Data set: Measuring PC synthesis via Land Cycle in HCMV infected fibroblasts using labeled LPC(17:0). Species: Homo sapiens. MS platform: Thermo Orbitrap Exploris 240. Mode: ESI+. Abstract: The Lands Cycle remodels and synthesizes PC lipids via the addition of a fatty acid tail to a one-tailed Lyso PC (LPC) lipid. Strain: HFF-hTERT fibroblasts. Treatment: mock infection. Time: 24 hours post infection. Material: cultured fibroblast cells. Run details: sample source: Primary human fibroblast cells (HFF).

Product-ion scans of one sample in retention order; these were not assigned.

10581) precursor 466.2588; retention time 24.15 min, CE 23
strong (>30%): 91.0879 172.8611 202.0894 228.9688 354.1834 367.8553 446.7659

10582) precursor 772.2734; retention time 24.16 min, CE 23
strong (>30%): 132.6670 188.0875 200.7211 301.2794 385.7304

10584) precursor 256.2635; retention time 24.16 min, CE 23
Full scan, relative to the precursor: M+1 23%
strong (>30%): 256.2632
weak (<5%): 228.9660

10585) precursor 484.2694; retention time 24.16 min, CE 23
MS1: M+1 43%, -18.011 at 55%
strong (>30%): 56.9121 202.0892 228.9605 228.9718 254.1035 398.9047 411.2810 484.2749

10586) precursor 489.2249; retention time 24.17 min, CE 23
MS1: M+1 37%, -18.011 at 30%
strong (>30%): 489.2252
medium (5-30%): 55.0333 64.9138 162.2068 203.0859 347.7494 400.4454
weak (<5%): 56.9433

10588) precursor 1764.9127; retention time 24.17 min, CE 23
strong (>30%): 176.4483 202.0892 231.8016 236.8377 407.7946 1051.4270 1080.4753

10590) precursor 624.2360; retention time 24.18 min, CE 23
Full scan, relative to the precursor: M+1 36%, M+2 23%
strong (>30%): 75.9286 113.8520 114.8446 168.1340 247.1407 266.0309 283.0343 292.1181 494.0706 521.3455 526.3398

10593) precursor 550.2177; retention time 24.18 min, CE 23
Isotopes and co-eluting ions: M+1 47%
strong (>30%): 62.9716 71.8792 116.9327 142.0063 150.9294 164.0640 260.0330 395.4795

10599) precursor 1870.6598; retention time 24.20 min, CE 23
strong (>30%): 228.9684 247.8601 264.0257 315.2146 346.4201 1191.8633

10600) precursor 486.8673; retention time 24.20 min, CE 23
strong (>30%): 60.0305 122.9853 218.8051 244.0703 261.2939 264.1467 299.6788 317.8470 328.7447 425.1819

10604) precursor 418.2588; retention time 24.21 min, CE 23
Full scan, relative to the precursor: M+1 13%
strong (>30%): 69.8404 72.0995 76.8458 113.2448 228.9644

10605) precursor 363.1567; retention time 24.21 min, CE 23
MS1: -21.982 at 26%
strong (>30%): 363.1561
medium (5-30%): 174.8565 198.3816 233.0548 292.4890 347.5851

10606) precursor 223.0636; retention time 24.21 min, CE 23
strong (>30%): 202.0891 223.0640
medium (5-30%): 120.1035 161.0441 169.1185

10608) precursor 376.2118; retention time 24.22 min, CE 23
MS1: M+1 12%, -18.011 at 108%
strong (>30%): 50.9609 58.0670 177.1841 228.9653

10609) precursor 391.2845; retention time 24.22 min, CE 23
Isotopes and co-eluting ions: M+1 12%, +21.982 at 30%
strong (>30%): 52.0364 142.1458 160.2097 195.8254 202.0893 339.2681 353.6960

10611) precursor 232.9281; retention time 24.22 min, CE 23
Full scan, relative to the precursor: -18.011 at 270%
strong (>30%): 95.0198 207.1325 228.9649

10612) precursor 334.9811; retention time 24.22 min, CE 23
strong (>30%): 61.9851 191.9270 205.0233 262.9603 329.0638

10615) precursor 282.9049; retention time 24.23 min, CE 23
strong (>30%): 51.0584 202.0658 223.2396 273.8771

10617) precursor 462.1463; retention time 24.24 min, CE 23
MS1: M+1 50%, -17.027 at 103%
strong (>30%): 62.9030 65.9464 147.9455 254.9105 274.3123 302.9978

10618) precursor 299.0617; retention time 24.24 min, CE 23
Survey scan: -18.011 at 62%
strong (>30%): 202.0777 299.0618
medium (5-30%): 206.9599 225.1273 257.8834

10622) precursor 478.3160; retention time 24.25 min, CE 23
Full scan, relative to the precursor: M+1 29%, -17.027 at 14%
strong (>30%): 202.0782
medium (5-30%): 63.9904 105.1283 160.0844 226.1739 228.9627 398.2286 468.4781

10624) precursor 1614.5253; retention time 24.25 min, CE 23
strong (>30%): 202.0779
medium (5-30%): 214.6806 228.9660 266.6442 278.0747 284.6709 299.4977 411.1137 424.1953 470.8560 835.3928 1099.7269 1163.0509

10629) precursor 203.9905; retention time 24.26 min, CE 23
strong (>30%): 202.0778 203.9907
medium (5-30%): 103.1030 105.1153 113.9301 195.9517 198.1740

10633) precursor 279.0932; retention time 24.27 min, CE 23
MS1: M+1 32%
strong (>30%): 202.0780 279.0932
medium (5-30%): 105.1393 157.0744 169.8583 232.7331

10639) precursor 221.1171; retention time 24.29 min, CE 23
strong (>30%): 221.1172
medium (5-30%): 90.9766 202.0659
weak (<5%): 53.8981 165.0551 166.9517

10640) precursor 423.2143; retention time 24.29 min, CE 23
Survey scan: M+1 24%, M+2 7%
strong (>30%): 228.9581 228.9740
medium (5-30%): 71.0739 101.9266 227.7629 376.9892

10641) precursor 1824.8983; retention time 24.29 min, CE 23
strong (>30%): 155.6347 156.5145 159.7171 178.9696 228.9632 324.1515 431.0260 500.0113 1570.7549 1776.6605

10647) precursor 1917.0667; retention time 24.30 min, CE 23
strong (>30%): 228.9688
medium (5-30%): 274.6321 303.4798 372.3494 383.7994 418.8596 1106.7950 1183.2450 1637.2546

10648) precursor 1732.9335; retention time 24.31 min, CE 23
strong (>30%): 196.6896 199.3891 202.0659 202.0892 315.4995 339.1569 465.9197 1234.9764 1492.1652

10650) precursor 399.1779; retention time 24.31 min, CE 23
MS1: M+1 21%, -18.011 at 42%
strong (>30%): 399.1776
weak (<5%): 56.9939 151.0143 172.9324 228.9650 356.7000

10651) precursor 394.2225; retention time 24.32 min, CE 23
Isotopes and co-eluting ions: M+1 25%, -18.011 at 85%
strong (>30%): 74.9168 88.9782 96.1029 101.9134 117.0191 152.8036 202.0894 228.9695 246.0014

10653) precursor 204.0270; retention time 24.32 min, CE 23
strong (>30%): 204.0270
medium (5-30%): 95.8612

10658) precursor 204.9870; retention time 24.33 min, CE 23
strong (>30%): 204.9871
medium (5-30%): 83.8968 88.9782 101.8986 172.0751 202.0893

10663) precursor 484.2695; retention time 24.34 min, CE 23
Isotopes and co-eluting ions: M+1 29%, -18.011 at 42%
strong (>30%): 228.9674 298.9108 467.3613 484.2744
medium (5-30%): 55.9225 224.1557 284.1109

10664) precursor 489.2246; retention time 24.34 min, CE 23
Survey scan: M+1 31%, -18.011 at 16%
strong (>30%): 489.2246
medium (5-30%): 202.0893 222.0636 228.9653
weak (<5%): 69.0511 207.2249 256.2384 328.2228

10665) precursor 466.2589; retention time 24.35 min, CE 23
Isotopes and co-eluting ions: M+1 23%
strong (>30%): 56.9665 59.9626 140.0201 304.0088 389.9574

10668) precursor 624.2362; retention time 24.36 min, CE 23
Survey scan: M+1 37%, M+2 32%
strong (>30%): 88.9783 190.1525 298.2221 341.0125

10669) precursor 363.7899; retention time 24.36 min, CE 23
strong (>30%): 64.0765 191.8220 202.0659 228.0348 264.8335 329.8509

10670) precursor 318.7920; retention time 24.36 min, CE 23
strong (>30%): 58.5655 63.5676 84.8235 101.1530 121.1451 202.0893 215.6575 228.9685 314.6377

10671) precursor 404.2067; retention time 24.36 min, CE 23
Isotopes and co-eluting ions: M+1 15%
strong (>30%): 63.8205 72.6354 105.7934 114.7331 148.3314 151.7747 190.0380 228.9655 239.2577

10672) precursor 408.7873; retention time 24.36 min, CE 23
strong (>30%): 59.9538 64.0181 88.9785 100.0924 141.0369 197.0608 202.0893 317.2188 318.7950

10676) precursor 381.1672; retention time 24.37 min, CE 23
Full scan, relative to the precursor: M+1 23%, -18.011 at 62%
strong (>30%): 381.1670
medium (5-30%): 78.1057 228.9660 346.2209

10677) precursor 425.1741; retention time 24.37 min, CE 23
strong (>30%): 228.9582 228.9709 319.2808 425.1752
medium (5-30%): 51.9503 60.9682 122.9868 355.2733

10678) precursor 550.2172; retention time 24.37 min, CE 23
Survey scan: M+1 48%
strong (>30%): 61.8052 68.8685 68.8709 69.5279 71.7505 76.8997 198.2017 225.9164 266.4818

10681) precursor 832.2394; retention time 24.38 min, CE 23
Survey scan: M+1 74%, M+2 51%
strong (>30%): 299.0616 355.0698
medium (5-30%): 89.0043 196.0187 202.0892 220.2422 221.0848 239.0948 281.0510 415.0357 429.0893 489.1168 503.1069 683.6280

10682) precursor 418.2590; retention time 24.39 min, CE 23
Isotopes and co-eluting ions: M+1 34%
strong (>30%): 222.9635 228.9592 228.9740 266.0806 268.8167

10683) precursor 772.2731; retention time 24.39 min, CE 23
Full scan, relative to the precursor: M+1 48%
strong (>30%): 80.9477 146.9084 169.2019 194.9150 228.9651 248.9497 285.8216 328.0481 346.3065 429.3076 654.3826

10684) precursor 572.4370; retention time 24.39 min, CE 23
strong (>30%): 85.1253 119.9352 197.5026 206.9369 216.9457

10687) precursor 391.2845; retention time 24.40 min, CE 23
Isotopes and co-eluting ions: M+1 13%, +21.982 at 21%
strong (>30%): 93.9538 184.8749 202.0892 380.1270

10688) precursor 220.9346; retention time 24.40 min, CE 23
strong (>30%): 90.9766
medium (5-30%): 134.0724 165.0544

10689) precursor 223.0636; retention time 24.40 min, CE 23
strong (>30%): 223.0633
medium (5-30%): 74.8996 97.8901 107.0053 126.0924 163.1469 164.1968 202.0892

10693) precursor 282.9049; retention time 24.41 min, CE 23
strong (>30%): 58.9886 60.0655 79.9043 116.8461 129.0251 202.0894 228.9698

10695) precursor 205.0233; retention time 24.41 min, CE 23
strong (>30%): 205.0233
medium (5-30%): 88.9784 163.0758

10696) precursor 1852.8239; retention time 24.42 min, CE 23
strong (>30%): 152.7252 162.7899 203.0229 209.3819 228.9637 263.2430 379.2992 702.4628 958.8289 1104.8569

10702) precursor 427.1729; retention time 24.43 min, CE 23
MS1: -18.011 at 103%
strong (>30%): 427.1735
medium (5-30%): 54.9451 104.0233 123.9563 154.8089 279.2641

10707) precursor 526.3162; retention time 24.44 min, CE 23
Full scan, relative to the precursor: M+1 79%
strong (>30%): 228.9621
medium (5-30%): 63.8117 71.5317 89.6440 152.5093 162.3238 186.2039 191.6882 202.5632 425.7277

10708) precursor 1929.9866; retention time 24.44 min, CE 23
strong (>30%): 159.7528 202.0894 305.8646 411.1427 455.6785 565.4373 605.5336 1352.6606

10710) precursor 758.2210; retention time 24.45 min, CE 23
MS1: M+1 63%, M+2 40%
strong (>30%): 299.0617 355.0697 359.0288 415.0364 429.0880 503.1072
medium (5-30%): 149.0448 167.0552 202.0892 221.0846 239.0952 281.0508 295.1026 299.0819

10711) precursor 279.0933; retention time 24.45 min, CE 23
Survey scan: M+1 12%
strong (>30%): 279.0934
medium (5-30%): 70.8931 74.4670 88.5413 184.9682 185.3906

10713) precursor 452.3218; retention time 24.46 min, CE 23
strong (>30%): 115.0562 142.1892 202.0893 228.9676 305.9481
